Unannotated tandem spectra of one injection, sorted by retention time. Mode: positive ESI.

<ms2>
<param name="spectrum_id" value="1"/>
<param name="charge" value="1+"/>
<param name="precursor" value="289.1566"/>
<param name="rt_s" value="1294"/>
<mz_values>289.1545 243.1491 158.0598 144.1023 175.0867 156.1026 245.1654 112.1128 160.0767 187.0870 284.0177 204.0670 160.1588 248.8566 209.7958 174.2250 139.1096 271.1428 86.0972</mz_values>
<intensity_values>100 87 29 21 7 7 5 4 4 4 4 4 3 3 3 3 3 3 3</intensity_values>
</ms2>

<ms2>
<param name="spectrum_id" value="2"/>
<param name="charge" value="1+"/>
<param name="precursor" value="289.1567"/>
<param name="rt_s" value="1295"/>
<mz_values>289.1544 243.1490 158.0602 144.1023 175.0867 156.1015 160.0754 237.9083 245.1657 86.0972 130.0661 107.0899 169.1539 92.0253 155.9403 112.9994 88.0399</mz_values>
<intensity_values>100 84 28 17 13 10 5 4 4 4 3 2 2 2 2 2 2</intensity_values>
</ms2>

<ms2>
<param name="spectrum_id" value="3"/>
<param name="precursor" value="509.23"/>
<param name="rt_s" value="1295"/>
<mz_values>86.0972 231.0624 203.0677 70.0662 166.0873 185.0561 444.5302 279.1712 135.0239 302.2523 127.9011 127.8888 135.0558 96.0887 69.9479</mz_values>
<intensity_values>100 17 13 5 4 4 3 3 3 3 3 3 3 2 2</intensity_values>
</ms2>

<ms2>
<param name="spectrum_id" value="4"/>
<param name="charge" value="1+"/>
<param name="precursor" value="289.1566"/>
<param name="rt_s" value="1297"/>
<mz_values>289.1543 243.1490 158.0601 144.1024 156.1020 175.0871 160.0755 237.9077 130.0654 245.1655 132.0254 85.9913 72.9219</mz_values>
<intensity_values>100 86 29 19 14 13 5 5 4 3 3 3 3</intensity_values>
</ms2>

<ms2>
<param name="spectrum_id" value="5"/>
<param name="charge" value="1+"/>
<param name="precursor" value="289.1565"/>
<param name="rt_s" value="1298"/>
<mz_values>289.1548 243.1493 158.0601 144.1022 175.0872 186.0555 86.0974 237.9077 245.1662 156.1026 209.9113 160.0766 66.0490 130.0658 213.0558 112.1127 55.9960 68.0111 51.9728</mz_values>
<intensity_values>100 78 29 18 6 5 5 4 4 4 4 4 4 4 3 3 3 3 3</intensity_values>
</ms2>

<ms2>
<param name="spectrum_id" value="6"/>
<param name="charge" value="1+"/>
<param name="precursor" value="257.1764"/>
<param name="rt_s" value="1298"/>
<mz_values>123.1171 81.0707 221.1536 239.1639 127.0393 121.1015 147.1170 69.0708 95.0862 183.1019 83.0863 83.0500 55.0552 67.0550 257.1754 112.0764 185.1328 157.0865 97.1019 107.0863 159.1168 145.1016</mz_values>
<intensity_values>100 38 35 12 11 10 9 9 8 8 8 8 7 7 7 6 4 4 3 3 3 3</intensity_values>
</ms2>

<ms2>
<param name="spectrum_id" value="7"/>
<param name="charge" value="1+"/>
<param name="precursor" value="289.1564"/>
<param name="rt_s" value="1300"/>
<mz_values>289.1542 243.1486 158.0603 144.1024 160.0764 130.0654 237.9095 175.0867 109.0400 57.9422 112.1128 68.9108 51.9862</mz_values>
<intensity_values>100 88 32 15 12 8 7 6 6 6 6 6 5</intensity_values>
</ms2>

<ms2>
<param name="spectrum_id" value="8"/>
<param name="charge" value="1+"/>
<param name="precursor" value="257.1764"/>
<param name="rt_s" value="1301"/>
<mz_values>123.1171 221.1535 81.0707 127.0391 83.0863 239.1639 257.1733 147.1172 95.0861 121.1017 67.0552 183.1021 157.0862 83.0500 69.0708 171.1018 107.0860 93.0706 55.0552 145.1013 203.1434 97.1019</mz_values>
<intensity_values>100 40 36 13 10 10 9 9 9 8 8 8 8 7 7 7 6 6 6 6 3 3</intensity_values>
</ms2>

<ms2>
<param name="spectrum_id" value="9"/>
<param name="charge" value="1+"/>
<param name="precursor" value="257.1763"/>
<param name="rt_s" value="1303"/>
<mz_values>123.1171 221.1535 81.0707 127.0395 239.1635 95.0862 121.1014 83.0863 67.0552 69.0708 257.1744 97.1021 83.0500 55.0553 183.1022 147.1169 145.1015 203.1437 107.0861 171.1021 141.1276 185.1334</mz_values>
<intensity_values>100 36 34 11 10 9 9 9 9 8 8 8 7 7 7 7 6 6 5 5 5 5</intensity_values>
</ms2>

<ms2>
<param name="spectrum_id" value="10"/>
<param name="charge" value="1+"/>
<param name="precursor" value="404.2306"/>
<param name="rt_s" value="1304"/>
<mz_values>114.0554 230.1024 248.1125 386.2167 404.2290 184.0974 368.2064 68.0505 212.0920 301.2360 370.1509 91.0659 231.8590 86.0976 84.0813</mz_values>
<intensity_values>100 48 19 16 15 12 4 4 3 2 2 2 2 2 2</intensity_values>
</ms2>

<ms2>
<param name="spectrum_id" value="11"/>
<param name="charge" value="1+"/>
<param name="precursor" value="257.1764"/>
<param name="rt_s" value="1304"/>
<mz_values>123.1171 221.1536 81.0706 69.0708 127.0392 171.1018 83.0501 83.0863 121.1016 67.0552 183.1021 147.1169 239.1638 157.0862 203.1437 257.1753 55.0553 97.1020 145.1014 95.0863 185.1328 107.0859</mz_values>
<intensity_values>100 47 38 10 10 10 10 10 10 9 9 9 8 7 7 7 6 6 6 4 4 4</intensity_values>
</ms2>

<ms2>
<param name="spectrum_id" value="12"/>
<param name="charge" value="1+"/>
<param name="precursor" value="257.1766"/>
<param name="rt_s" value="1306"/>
<mz_values>123.1171 81.0708 221.1543 147.1169 121.1017 183.1020 239.1634 83.0865 127.0396 55.0554 69.0707 67.0553 107.0863 71.0503 83.0499 141.0544 93.0705 95.0861 171.1014 57.0710 171.9214 157.0867</mz_values>
<intensity_values>100 37 37 12 11 11 10 10 6 5 5 5 4 4 4 4 4 3 3 3 3 3</intensity_values>
</ms2>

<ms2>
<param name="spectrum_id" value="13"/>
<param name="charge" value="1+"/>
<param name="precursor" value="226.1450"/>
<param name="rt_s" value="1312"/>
<mz_values>190.1226 208.1332 138.0913 180.1383 136.0755 226.1436 148.0757 71.0499 152.0707 162.1289 166.0875 198.1484 154.0860 207.0787 66.0655 141.0334 69.9520</mz_values>
<intensity_values>100 53 47 33 22 22 8 3 3 2 2 2 1 1 1 1 1</intensity_values>
</ms2>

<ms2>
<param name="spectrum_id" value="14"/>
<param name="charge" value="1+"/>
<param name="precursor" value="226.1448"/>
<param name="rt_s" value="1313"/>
<mz_values>190.1226 208.1333 138.0915 180.1384 136.0757 226.1434 71.0503 148.0759 198.1493 152.0709 192.9114 83.0865 113.1224 82.0035</mz_values>
<intensity_values>100 48 48 38 18 18 5 3 3 2 2 2 2 2</intensity_values>
</ms2>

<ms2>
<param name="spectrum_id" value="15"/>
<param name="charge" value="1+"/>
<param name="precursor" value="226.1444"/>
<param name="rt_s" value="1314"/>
<mz_values>190.1227 208.1333 138.0915 180.1383 136.0760 226.1434 148.0759 71.0501 198.1492 138.1467 162.1279 179.1983</mz_values>
<intensity_values>100 53 41 38 23 23 8 7 3 2 2 2</intensity_values>
</ms2>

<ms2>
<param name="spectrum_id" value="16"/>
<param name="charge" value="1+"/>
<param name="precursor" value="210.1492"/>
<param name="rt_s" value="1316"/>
<mz_values>192.1383 210.1489 138.0915 150.0915 136.0759 169.8666 81.0339 133.0929 103.8721 66.9702</mz_values>
<intensity_values>100 61 54 6 5 2 2 2 2 2</intensity_values>
</ms2>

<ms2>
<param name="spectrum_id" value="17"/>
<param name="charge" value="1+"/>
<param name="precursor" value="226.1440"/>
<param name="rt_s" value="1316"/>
<mz_values>190.1226 138.0914 208.1332 180.1381 226.1438 136.0756 71.0502 162.1282 188.2285 82.0658 58.9081</mz_values>
<intensity_values>100 59 48 37 27 18 9 3 3 3 2</intensity_values>
</ms2>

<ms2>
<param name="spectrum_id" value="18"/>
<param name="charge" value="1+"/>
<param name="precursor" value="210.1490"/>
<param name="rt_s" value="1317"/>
<mz_values>192.1383 210.1490 138.0914 136.0764 150.0918 147.8704 163.8373 63.9816</mz_values>
<intensity_values>100 59 54 4 4 2 2 2</intensity_values>
</ms2>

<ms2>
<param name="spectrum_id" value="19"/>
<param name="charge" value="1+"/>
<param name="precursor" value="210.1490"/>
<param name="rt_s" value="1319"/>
<mz_values>192.1383 210.1492 138.0915 150.0913 136.0759 62.0608 67.0369 54.8977</mz_values>
<intensity_values>100 62 60 10 9 2 2 2</intensity_values>
</ms2>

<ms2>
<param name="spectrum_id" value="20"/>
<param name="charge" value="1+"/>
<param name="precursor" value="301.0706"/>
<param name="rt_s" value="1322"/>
<mz_values>217.0497 116.0709 200.8975 226.1482 68.0790 60.0505 58.9984 149.9452 51.0255</mz_values>
<intensity_values>100 13 8 7 7 6 6 6 5</intensity_values>
</ms2>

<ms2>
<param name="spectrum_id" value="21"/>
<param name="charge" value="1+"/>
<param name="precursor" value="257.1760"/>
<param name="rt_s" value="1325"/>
<mz_values>123.1171 221.1539 81.0705 69.0710 121.1019 155.1073 83.0502 171.1023 127.0401 147.1174 67.0552 183.1020 95.0863 93.0708 145.1017 239.1655 57.0710 83.0865 185.1328 153.0913 97.1016 161.8220</mz_values>
<intensity_values>100 82 38 25 17 17 16 15 15 14 13 13 7 7 7 7 6 5 5 5 5 4</intensity_values>
</ms2>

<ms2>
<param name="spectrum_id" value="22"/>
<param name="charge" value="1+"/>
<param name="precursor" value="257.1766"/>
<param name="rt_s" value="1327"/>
<mz_values>123.1170 221.1533 81.0707 69.0708 121.1017 95.0863 147.1167 145.1010 127.0392 239.1644 171.1017 83.0499 155.1064 93.0706 83.0863 183.1017 67.0551 107.0861 233.9216 175.1480 97.1020 109.1019</mz_values>
<intensity_values>100 76 50 24 18 18 17 10 10 10 9 9 9 9 9 7 7 7 6 6 5 5</intensity_values>
</ms2>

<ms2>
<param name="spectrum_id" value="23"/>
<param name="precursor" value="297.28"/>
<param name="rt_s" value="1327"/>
<mz_values>83.0863 57.0709 97.1019 71.0865 81.0707 247.2426 69.0708 135.1174 95.0858 149.1328 111.1175 283.0315 121.1009 265.2533 250.9377 67.0553 281.0535 125.0965 232.9267 55.0674</mz_values>
<intensity_values>100 84 82 79 77 71 71 69 62 39 32 31 27 22 22 21 20 19 18 13</intensity_values>
</ms2>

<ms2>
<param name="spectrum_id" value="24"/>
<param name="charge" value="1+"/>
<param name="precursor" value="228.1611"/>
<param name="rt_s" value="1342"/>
<mz_values>210.1490 228.1595 192.1385 138.0914 181.9513 82.0659 163.9402 144.0654 128.9510 166.1595 114.9720</mz_values>
<intensity_values>100 24 18 13 6 6 5 1 1 1 1</intensity_values>
</ms2>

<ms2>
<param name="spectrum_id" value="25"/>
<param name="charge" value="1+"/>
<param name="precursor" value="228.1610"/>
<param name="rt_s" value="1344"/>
<mz_values>210.1490 228.1596 192.1382 138.0914 181.9510 82.0660 163.9401 144.0656 146.9609</mz_values>
<intensity_values>100 25 20 12 6 5 5 2 1</intensity_values>
</ms2>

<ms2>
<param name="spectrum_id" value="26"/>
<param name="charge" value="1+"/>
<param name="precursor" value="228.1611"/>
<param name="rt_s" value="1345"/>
<mz_values>210.1489 228.1594 192.1383 138.0914 163.9406 82.0659 181.9510 166.1591 128.9510 144.0654</mz_values>
<intensity_values>100 29 22 11 7 6 5 2 1 1</intensity_values>
</ms2>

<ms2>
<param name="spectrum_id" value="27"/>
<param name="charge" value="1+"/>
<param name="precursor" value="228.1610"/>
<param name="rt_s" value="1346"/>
<mz_values>210.1490 228.1594 192.1383 138.0915 82.0659 181.9504 163.9406 144.0659 128.9509 146.9618 166.1595</mz_values>
<intensity_values>100 23 19 13 5 5 5 1 1 1 1</intensity_values>
</ms2>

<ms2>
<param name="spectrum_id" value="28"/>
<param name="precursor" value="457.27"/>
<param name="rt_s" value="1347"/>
<mz_values>229.1546 70.0661 201.1230 86.0973</mz_values>
<intensity_values>100 75 27 7</intensity_values>
</ms2>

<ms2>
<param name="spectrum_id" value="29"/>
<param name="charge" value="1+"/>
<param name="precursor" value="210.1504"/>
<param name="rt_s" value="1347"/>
<mz_values>192.1384 138.0914 210.1490 150.0916 136.0759 182.1181 98.0606 164.1073 164.1430 126.0559 193.7764 64.8846</mz_values>
<intensity_values>100 80 64 9 8 3 2 2 2 2 1 1</intensity_values>
</ms2>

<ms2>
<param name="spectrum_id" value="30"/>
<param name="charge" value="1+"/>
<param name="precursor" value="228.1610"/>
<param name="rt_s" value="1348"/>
<mz_values>210.1490 228.1595 192.1382 138.0915 163.9406 82.0659 181.9506 144.0656</mz_values>
<intensity_values>100 26 21 13 5 5 4 1</intensity_values>
</ms2>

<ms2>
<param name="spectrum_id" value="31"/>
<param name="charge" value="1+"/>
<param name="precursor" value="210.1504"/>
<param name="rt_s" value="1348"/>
<mz_values>192.1384 138.0915 210.1490 150.0917 136.0761 98.0607 182.1184 137.0835 154.1225 100.8740 98.9120 114.0336</mz_values>
<intensity_values>100 89 72 11 8 4 3 2 2 2 2 2</intensity_values>
</ms2>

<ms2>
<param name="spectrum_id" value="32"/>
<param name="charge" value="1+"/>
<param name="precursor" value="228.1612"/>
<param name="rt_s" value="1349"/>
<mz_values>210.1490 228.1595 192.1384 138.0915 181.9505 163.9399 82.0660 144.0660 146.9612</mz_values>
<intensity_values>100 26 21 11 6 6 6 1 1</intensity_values>
</ms2>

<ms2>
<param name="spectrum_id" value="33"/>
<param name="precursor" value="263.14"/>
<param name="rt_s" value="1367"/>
<mz_values>69.0345 218.1177 188.1067 177.1027 160.0757 120.0810 217.0981 263.1396 132.0809 228.1025 245.1276 156.0440 87.9616 100.1388</mz_values>
<intensity_values>100 66 29 15 15 13 13 12 12 12 3 3 2 2</intensity_values>
</ms2>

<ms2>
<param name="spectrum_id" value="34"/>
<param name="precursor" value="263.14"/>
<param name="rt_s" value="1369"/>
<mz_values>69.0345 218.1176 188.1071 160.0759 263.1388 177.1025 120.0811 217.0969 245.1291 132.0807 228.1025 190.2133 256.8982 205.8956 109.1271</mz_values>
<intensity_values>100 69 26 21 20 19 15 8 7 5 5 4 4 4 4</intensity_values>
</ms2>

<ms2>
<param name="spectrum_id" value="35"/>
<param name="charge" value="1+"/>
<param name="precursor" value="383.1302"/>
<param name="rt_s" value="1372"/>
<mz_values>168.0479 130.0501 162.0220 192.0477 166.0320 237.0699 297.0913 255.0801 220.0427 69.0346 209.0750 136.0766 279.0806 70.0662 84.0453 154.1372 200.8232 340.4149 86.0972 87.0560 50.0313</mz_values>
<intensity_values>100 53 31 29 21 18 10 6 5 4 4 4 4 3 3 3 3 3 3 2 2</intensity_values>
</ms2>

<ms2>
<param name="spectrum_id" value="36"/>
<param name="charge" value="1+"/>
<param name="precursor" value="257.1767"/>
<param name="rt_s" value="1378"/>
<mz_values>123.1171 221.1535 81.0707 127.0392 121.1013 147.1170 183.1021 239.1645 83.0500 67.0552 69.0708 171.1018 83.0864 55.0553 95.0863 257.1746 97.1017 107.0861 145.1017 93.0705 119.0858 203.1440</mz_values>
<intensity_values>100 36 34 15 11 9 9 9 9 8 8 7 7 7 6 6 6 6 6 4 4 3</intensity_values>
</ms2>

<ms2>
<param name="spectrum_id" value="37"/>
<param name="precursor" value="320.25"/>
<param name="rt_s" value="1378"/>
<mz_values>260.0633 152.0425 151.0392 302.0729 259.0593 137.1222 132.1744 127.0385 58.9270</mz_values>
<intensity_values>100 29 12 10 8 5 5 5 4</intensity_values>
</ms2>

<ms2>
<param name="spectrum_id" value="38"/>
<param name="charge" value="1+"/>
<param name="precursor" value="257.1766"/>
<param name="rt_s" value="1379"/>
<mz_values>123.1171 221.1536 81.0707 127.0391 239.1635 97.1018 69.0708 121.1014 95.0862 83.0498 171.1017 67.0552 83.0864 55.0553 183.1017 147.1171 257.1747 145.1012 107.0862 159.1174 157.0861 93.0706</mz_values>
<intensity_values>100 41 39 17 12 11 10 10 10 9 9 9 9 9 8 8 8 7 7 7 6 6</intensity_values>
</ms2>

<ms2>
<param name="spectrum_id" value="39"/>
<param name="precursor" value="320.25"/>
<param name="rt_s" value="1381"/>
<mz_values>260.0635 151.0392 302.0717 152.0426 259.0604 127.0394 192.0732 194.0540 111.0081 191.0690 247.2324 246.2448 70.0963</mz_values>
<intensity_values>100 23 22 14 11 6 4 4 3 3 3 3 3</intensity_values>
</ms2>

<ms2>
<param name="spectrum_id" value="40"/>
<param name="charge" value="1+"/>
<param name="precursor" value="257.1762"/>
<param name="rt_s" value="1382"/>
<mz_values>123.1171 221.1536 81.0707 127.0393 239.1640 83.0862 69.0708 121.1016 183.1019 95.0862 67.0551 171.1011 83.0499 147.1170 97.1020 257.1741 107.0860 55.0552 185.1321 145.1012 93.0706 141.0548</mz_values>
<intensity_values>100 43 33 17 12 11 10 10 9 9 8 8 8 7 7 7 7 7 7 6 5 5</intensity_values>
</ms2>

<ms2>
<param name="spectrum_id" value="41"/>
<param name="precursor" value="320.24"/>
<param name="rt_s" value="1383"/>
<mz_values>260.0635 152.0424 151.0388 302.0759 259.0605 127.0393 194.0531 192.0741 314.8730 111.0080 141.9276 227.0840 58.9245</mz_values>
<intensity_values>100 18 18 17 16 5 5 3 3 3 2 2 2</intensity_values>
</ms2>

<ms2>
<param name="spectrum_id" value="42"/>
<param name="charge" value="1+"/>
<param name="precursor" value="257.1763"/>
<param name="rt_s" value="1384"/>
<mz_values>123.1171 221.1536 81.0707 127.0392 239.1642 183.1021 69.0708 171.1013 83.0500 67.0551 95.0862 121.1016 83.0863 257.1739 147.1173 145.1008 55.0553 107.0861 97.1021 157.0866 203.1441 93.0708</mz_values>
<intensity_values>100 38 37 16 12 11 10 10 10 10 9 9 9 7 7 7 7 7 6 5 5 5</intensity_values>
</ms2>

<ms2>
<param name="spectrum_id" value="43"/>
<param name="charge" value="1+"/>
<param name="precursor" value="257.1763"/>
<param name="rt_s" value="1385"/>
<mz_values>123.1171 221.1537 81.0707 127.0391 239.1643 83.0862 121.1016 67.0551 69.0709 97.1018 183.1015 83.0500 147.1173 95.0863 55.0554 157.0865 185.1335 145.1020 141.0549 257.1757 107.0863 171.1025</mz_values>
<intensity_values>100 38 38 14 12 11 10 9 9 9 8 8 7 7 6 6 6 6 5 5 5 5</intensity_values>
</ms2>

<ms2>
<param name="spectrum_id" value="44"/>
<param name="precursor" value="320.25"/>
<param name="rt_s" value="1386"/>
<mz_values>260.0635 152.0425 151.0394 302.0746 259.0592 127.0389 266.1388 265.1897 234.9331</mz_values>
<intensity_values>100 20 19 16 11 6 4 3 3</intensity_values>
</ms2>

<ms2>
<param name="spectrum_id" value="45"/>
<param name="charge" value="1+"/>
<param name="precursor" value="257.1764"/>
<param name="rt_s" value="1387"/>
<mz_values>123.1172 221.1537 81.0707 127.0392 257.1736 183.1017 67.0552 95.0863 69.0709 83.0866 55.0555 171.1023 121.1020 83.0503 147.1174 239.1653 97.1021 145.1018 144.1022 203.1441 185.1329 141.0552</mz_values>
<intensity_values>100 42 41 16 12 12 11 11 11 10 10 9 9 8 8 8 8 6 6 6 5 3</intensity_values>
</ms2>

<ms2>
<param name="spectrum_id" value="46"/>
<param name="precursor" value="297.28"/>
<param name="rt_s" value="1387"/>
<mz_values>135.1169 57.0708 83.0862 95.0861 247.2418 97.1016 121.1012 81.0706 149.1323 69.0707 109.1014 71.0862 111.1174 265.2514 97.0653 281.0493 163.1477 111.0804 283.0291 123.1176 107.0856 76.1045</mz_values>
<intensity_values>100 97 94 91 86 80 80 78 78 66 61 32 31 29 28 27 26 25 22 21 20 17</intensity_values>
</ms2>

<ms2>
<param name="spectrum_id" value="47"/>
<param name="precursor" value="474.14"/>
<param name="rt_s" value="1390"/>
<mz_values>152.0376 281.0957 194.0636 215.9611 162.0220 130.0498 70.0661 162.0914 221.0755 220.1993 192.0470 263.0843 193.0803 63.0797 54.9054</mz_values>
<intensity_values>100 16 15 7 6 5 5 4 4 4 4 4 3 3 3</intensity_values>
</ms2>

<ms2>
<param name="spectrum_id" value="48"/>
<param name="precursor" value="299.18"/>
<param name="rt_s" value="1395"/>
<mz_values>140.1438 289.7375 288.2123</mz_values>
<intensity_values>100 82 75</intensity_values>
</ms2>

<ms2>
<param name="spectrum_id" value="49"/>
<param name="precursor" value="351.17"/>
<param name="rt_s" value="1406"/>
<mz_values>208.1084 222.0945 191.0823 137.0347 130.0506 204.0845 209.0921 72.0817 117.0339 54.9694</mz_values>
<intensity_values>100 29 20 7 6 5 5 5 3 3</intensity_values>
</ms2>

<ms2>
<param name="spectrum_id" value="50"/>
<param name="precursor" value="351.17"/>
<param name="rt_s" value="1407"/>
<mz_values>208.1078 222.0949 191.0816 204.0858 209.0926 130.0500 222.0754 344.7394 79.9501 86.0556 66.0400</mz_values>
<intensity_values>100 34 15 7 6 6 4 4 4 4 3</intensity_values>
</ms2>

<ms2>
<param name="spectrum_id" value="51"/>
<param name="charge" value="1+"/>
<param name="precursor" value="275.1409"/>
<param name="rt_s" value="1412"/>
<mz_values>229.1337 82.0660 120.0811 257.1291 100.0765 275.1395 84.0815 201.1388 104.1178</mz_values>
<intensity_values>100 66 16 11 9 3 3 3 2</intensity_values>
</ms2>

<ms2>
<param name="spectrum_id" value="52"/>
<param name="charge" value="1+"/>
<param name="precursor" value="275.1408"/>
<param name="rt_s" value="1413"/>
<mz_values>229.1335 82.0659 257.1279 120.0812 100.0760 275.1375 201.1389 84.0816 158.0963</mz_values>
<intensity_values>100 63 17 16 10 10 5 2 2</intensity_values>
</ms2>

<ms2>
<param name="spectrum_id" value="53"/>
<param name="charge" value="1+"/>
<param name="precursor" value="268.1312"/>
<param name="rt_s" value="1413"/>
<mz_values>205.0971 149.0346 222.1236 137.0345 154.0612 86.0971 163.0864 223.1061 69.0708 101.9700 151.0394 127.9670</mz_values>
<intensity_values>100 57 45 26 10 9 3 3 3 2 2 2</intensity_values>
</ms2>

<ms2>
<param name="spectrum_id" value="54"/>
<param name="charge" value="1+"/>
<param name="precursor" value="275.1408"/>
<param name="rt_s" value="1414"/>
<mz_values>229.1337 82.0659 120.0811 257.1283 100.0762 275.1382 201.1386 84.0813 56.0505</mz_values>
<intensity_values>100 60 16 15 10 8 4 1 1</intensity_values>
</ms2>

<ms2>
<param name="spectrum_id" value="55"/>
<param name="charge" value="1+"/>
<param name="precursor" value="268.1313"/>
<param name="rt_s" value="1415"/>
<mz_values>205.0972 149.0346 222.1238 137.0345 86.0973 154.0609 223.1076 221.9050 163.0859 256.7816 200.8803 69.0710 94.0831 97.9699</mz_values>
<intensity_values>100 50 34 26 9 4 3 2 2 2 2 2 2 1</intensity_values>
</ms2>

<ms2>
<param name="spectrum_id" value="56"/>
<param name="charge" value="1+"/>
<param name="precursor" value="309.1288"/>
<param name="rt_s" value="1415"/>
<mz_values>232.0792 291.1161 309.1278 245.9564 50.9301</mz_values>
<intensity_values>100 88 14 6 5</intensity_values>
</ms2>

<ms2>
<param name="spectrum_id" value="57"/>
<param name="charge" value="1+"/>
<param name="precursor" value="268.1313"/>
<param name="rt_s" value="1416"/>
<mz_values>205.0973 149.0346 222.1239 137.0347 86.0972 154.0618 163.0871 69.0709 223.1075 151.0508 163.0509 243.2773 211.8407</mz_values>
<intensity_values>100 59 43 25 10 7 3 3 3 2 2 2 1</intensity_values>
</ms2>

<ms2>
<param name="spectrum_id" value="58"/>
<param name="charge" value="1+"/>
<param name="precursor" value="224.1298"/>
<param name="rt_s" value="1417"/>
<mz_values>148.0757 224.1281 206.1176 122.0964 180.1022 178.1226 172.9524 164.1076 162.0911</mz_values>
<intensity_values>100 20 11 7 6 3 1 1 1</intensity_values>
</ms2>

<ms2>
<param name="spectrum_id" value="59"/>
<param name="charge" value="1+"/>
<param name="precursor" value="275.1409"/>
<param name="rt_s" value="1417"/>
<mz_values>229.1335 82.0659 120.0811 257.1282 100.0762 275.1395 84.0816 201.1387</mz_values>
<intensity_values>100 68 19 13 9 8 4 4</intensity_values>
</ms2>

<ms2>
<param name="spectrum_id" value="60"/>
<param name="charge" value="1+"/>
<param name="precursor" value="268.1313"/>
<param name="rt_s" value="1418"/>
<mz_values>205.0972 149.0347 222.1237 137.0350 86.0972 154.0616 163.0867 223.1086 163.0500 221.9044 69.0709 194.0203 133.1454 90.9479</mz_values>
<intensity_values>100 51 41 22 7 6 3 3 3 2 2 2 1 1</intensity_values>
</ms2>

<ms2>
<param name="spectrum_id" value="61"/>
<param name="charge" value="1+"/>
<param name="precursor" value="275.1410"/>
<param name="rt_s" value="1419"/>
<mz_values>229.1337 82.0659 120.0811 257.1284 100.0764 275.1385 201.1389 84.0815</mz_values>
<intensity_values>100 65 19 14 9 6 5 3</intensity_values>
</ms2>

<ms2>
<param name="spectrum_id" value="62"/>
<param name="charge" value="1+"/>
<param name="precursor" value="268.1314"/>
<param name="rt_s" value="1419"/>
<mz_values>205.0973 149.0346 222.1234 137.0346 86.0971 163.0868 223.1071 154.0612 221.9047 69.0708 82.1140</mz_values>
<intensity_values>100 57 38 23 13 4 4 3 3 2 2</intensity_values>
</ms2>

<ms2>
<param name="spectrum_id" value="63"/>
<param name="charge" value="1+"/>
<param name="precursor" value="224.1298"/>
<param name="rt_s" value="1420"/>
<mz_values>148.0757 224.1281 206.1176 122.0966 180.1024 136.0761 71.0501 178.1229 164.1077 172.9529 200.9725 155.9750 150.8456</mz_values>
<intensity_values>100 28 18 7 4 4 3 3 2 1 1 1 1</intensity_values>
</ms2>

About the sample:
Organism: Streptomyces coelicolor
MS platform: Diones UltiMate 3000
Preparation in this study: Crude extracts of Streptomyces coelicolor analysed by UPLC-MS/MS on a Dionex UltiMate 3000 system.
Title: Streptomyces data August 2019
Keywords: Streptomyces
MassIVE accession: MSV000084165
